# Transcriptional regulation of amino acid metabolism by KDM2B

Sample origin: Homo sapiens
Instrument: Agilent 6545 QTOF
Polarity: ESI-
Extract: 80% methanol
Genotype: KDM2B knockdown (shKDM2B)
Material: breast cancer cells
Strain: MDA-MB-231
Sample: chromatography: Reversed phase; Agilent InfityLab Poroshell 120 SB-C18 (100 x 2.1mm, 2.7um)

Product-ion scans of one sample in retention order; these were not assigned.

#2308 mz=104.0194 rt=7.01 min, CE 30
71.4984 (100), 51.0939 (68), 101.4053 (62)

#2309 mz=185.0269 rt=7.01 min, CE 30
185.0263 (100), 141.0915 (5), 101.0036 (2), 156.9611 (2), 87.0075 (2), 164.9957 (2), 123.0808 (2), 140.9660 (1), 88.0192 (1), 69.0639 (1)

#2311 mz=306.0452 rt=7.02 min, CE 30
174.0241 (100), 175.0192 (98), 288.0327 (65), 131.0123 (24), 287.0396 (21), 289.0333 (21), 262.0386 (16), 244.0257 (14), 173.0270 (13), 130.0167 (13), 143.0462 (10), 217.0359 (7), 245.0230 (6), 218.0280 (6), 50.9905 (5)

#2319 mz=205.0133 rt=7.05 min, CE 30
159.0082 (100), 158.0107 (40), 131.0121 (24), 130.0163 (14), 175.0190 (7), 164.9957 (5), 174.0243 (3), 161.0242 (3), 120.9890 (2), 123.9951 (1), 147.1453 (1), 59.9087 (1), 51.9420 (1), 78.9600 (1), 78.0574 (1)

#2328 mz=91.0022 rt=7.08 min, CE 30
56.0912 (100), 59.3120 (86), 50.7126 (85)

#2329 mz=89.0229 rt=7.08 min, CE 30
89.0233 (100), 71.0123 (5), 60.9915 (5), 79.0366 (4), 69.0410 (3), 59.0120 (3)

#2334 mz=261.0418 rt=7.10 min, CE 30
130.0167 (100), 131.0123 (62), 218.0308 (26), 129.0198 (24), 217.0327 (16), 243.0306 (11), 244.0289 (9), 261.0433 (9), 219.0269 (3), 242.0348 (2), 216.0385 (1)

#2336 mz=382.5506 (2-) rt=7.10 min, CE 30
78.9573 (100), 134.0464 (44), 357.0882 (18), 339.0784 (16), 419.0462 (14), 346.0540 (12), 158.9247 (12), 72.9301 (8), 96.9683 (8), 246.8705 (7), 254.9440 (7), 223.2088 (7), 155.4372 (6), 58.3233 (6), 55.8172 (6)

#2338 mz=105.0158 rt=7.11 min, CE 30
72.0509 (100), 95.8861 (59), 67.7227 (59), 71.8073 (55), 101.9753 (54)

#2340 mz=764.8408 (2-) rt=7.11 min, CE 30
495.1811 (100), 616.3306 (81), 380.1590 (73), 998.4720 (59), 198.0881 (37), 477.1774 (36), 209.0936 (32), 999.4861 (29), 844.4424 (26), 131.0447 (24), 1016.4833 (19), 496.1875 (18), 617.3324 (17), 980.4667 (14), 649.2149 (12), 114.0182 (11), 153.0300 (10), 981.4506 (10), 226.1185 (10), 180.0765 (10), 746.8374 (10), 1017.4982 (9), 826.4183 (9), 362.1463 (9), 845.4437 (9), 415.1920 (9), 569.2314 (8), 580.2349 (8), 827.4107 (8), 478.1779 (7), 227.1021 (7), 113.0338 (7), 451.1902 (7), 408.1882 (7), 498.7331 (7), 363.1354 (6)

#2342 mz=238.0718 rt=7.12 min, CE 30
91.0382 (100), 120.0439 (54), 89.0232 (22), 59.0125 (16), 71.0123 (5), 70.8978 (5), 121.0483 (3), 220.0233 (3), 146.9829 (2), 152.9959 (2), 221.0235 (2), 192.9899 (2), 92.0417 (2), 219.0269 (2)

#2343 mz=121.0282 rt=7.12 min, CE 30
121.0280 (100), 71.8292 (8), 57.4829 (7), 56.1734 (7)

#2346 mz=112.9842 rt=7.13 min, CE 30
68.9942 (100), 112.9837 (3), 102.4379 (2), 69.9976 (1)

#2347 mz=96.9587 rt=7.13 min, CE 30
96.9584 (100), 78.9574 (63), 79.9558 (5)

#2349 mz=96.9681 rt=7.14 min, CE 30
78.9574 (100), 79.9557 (10), 70.4251 (3)

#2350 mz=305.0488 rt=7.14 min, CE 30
174.0220 (100), 287.0390 (56), 175.0192 (49), 173.0270 (48), 288.0332 (44), 227.1411 (32), 130.0856 (20), 244.0257 (16), 131.0123 (11), 261.0397 (10), 220.9830 (10), 262.0386 (9)

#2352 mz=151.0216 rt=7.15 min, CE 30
105.0157 (100), 131.0123 (26), 104.0196 (11), 59.0546 (11), 122.9514 (10), 98.8921 (9)

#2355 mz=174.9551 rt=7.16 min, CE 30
146.9608 (100), 174.9557 (10), 118.9648 (10), 160.9756 (5), 101.0038 (5), 154.9915 (4), 100.0078 (2), 131.0137 (1), 147.9647 (1), 158.0956 (1), 59.9360 (1)

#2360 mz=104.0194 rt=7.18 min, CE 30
72.0799 (100), 58.2233 (82), 55.1905 (75), 71.1715 (75), 57.4862 (71)

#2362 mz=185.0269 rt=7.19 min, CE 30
185.0263 (100), 164.9957 (4), 141.0900 (3), 141.8673 (2), 121.0092 (2), 54.9788 (2), 177.8512 (2)

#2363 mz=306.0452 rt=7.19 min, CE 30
175.0191 (100), 174.0242 (92), 288.0337 (65), 130.0855 (29), 227.1378 (27), 287.0374 (24), 289.0333 (19), 131.0123 (18), 262.0386 (17), 218.0310 (11), 244.0293 (10), 228.1445 (10), 183.1500 (9), 173.0270 (7), 219.0299 (7), 263.0352 (7), 245.0230 (6), 182.9855 (5), 261.0397 (5), 68.0150 (5), 184.0916 (4), 151.8483 (4)

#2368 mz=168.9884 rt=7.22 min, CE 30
168.9887 (100), 125.0601 (4), 134.8644 (3), 118.0775 (3), 69.9726 (3), 87.9566 (3), 110.1001 (3), 164.8591 (3)

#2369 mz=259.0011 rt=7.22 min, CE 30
129.0197 (100), 174.9973 (85), 130.0165 (66), 154.9916 (59), 216.0385 (32), 128.0234 (23), 195.0043 (17), 217.0329 (16), 242.0348 (13), 131.0123 (12), 127.0385 (7), 241.0379 (7), 99.0434 (7), 87.0075 (7), 59.0125 (7), 240.7790 (7)

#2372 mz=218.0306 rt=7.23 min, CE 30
218.0311 (100), 87.0050 (6), 86.0085 (3), 200.0194 (2), 131.0123 (2), 173.0248 (1), 201.0159 (1), 112.9848 (1), 172.0275 (1), 198.9824 (1), 68.9942 (1), 135.0057 (1), 109.9960 (1), 130.0167 (1), 92.8630 (1)

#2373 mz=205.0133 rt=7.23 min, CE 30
159.0081 (100), 158.0107 (39), 131.0121 (24), 130.0164 (13), 164.9957 (6), 175.0193 (5), 205.0132 (3), 120.9890 (3), 161.0223 (2), 174.0243 (2), 185.0024 (2), 149.0220 (2), 140.9962 (2), 144.9904 (2), 160.0116 (1), 116.9945 (1), 72.9284 (1), 133.0411 (1), 135.1725 (1)

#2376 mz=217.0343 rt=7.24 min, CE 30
217.0329 (100), 86.0085 (8), 200.0194 (5), 87.0052 (5), 199.0223 (3), 111.0075 (2), 130.0167 (2), 172.1046 (2), 112.9837 (2), 107.1033 (1), 111.9239 (1)

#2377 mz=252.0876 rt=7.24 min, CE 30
74.0234 (100), 222.0774 (46), 252.0876 (37), 104.0337 (27), 164.0712 (17), 148.0758 (7), 147.0438 (7), 59.0125 (3), 72.9284 (3), 190.0860 (3), 223.0824 (3), 225.1477 (2), 69.0030 (2)

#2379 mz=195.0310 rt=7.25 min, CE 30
130.9909 (100), 160.8401 (58), 89.0034 (26), 151.0386 (19), 154.9915 (14), 174.9973 (13), 116.9993 (10), 61.0087 (10), 193.0153 (8), 97.9236 (7), 190.9990 (7), 107.0486 (6), 166.9917 (5), 55.0484 (5)

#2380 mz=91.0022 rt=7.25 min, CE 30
85.5526 (100), 53.9066 (90), 58.4706 (90), 84.8262 (83)

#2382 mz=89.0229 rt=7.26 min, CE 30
89.0233 (100), 59.0120 (4), 72.5735 (3), 71.0123 (3)
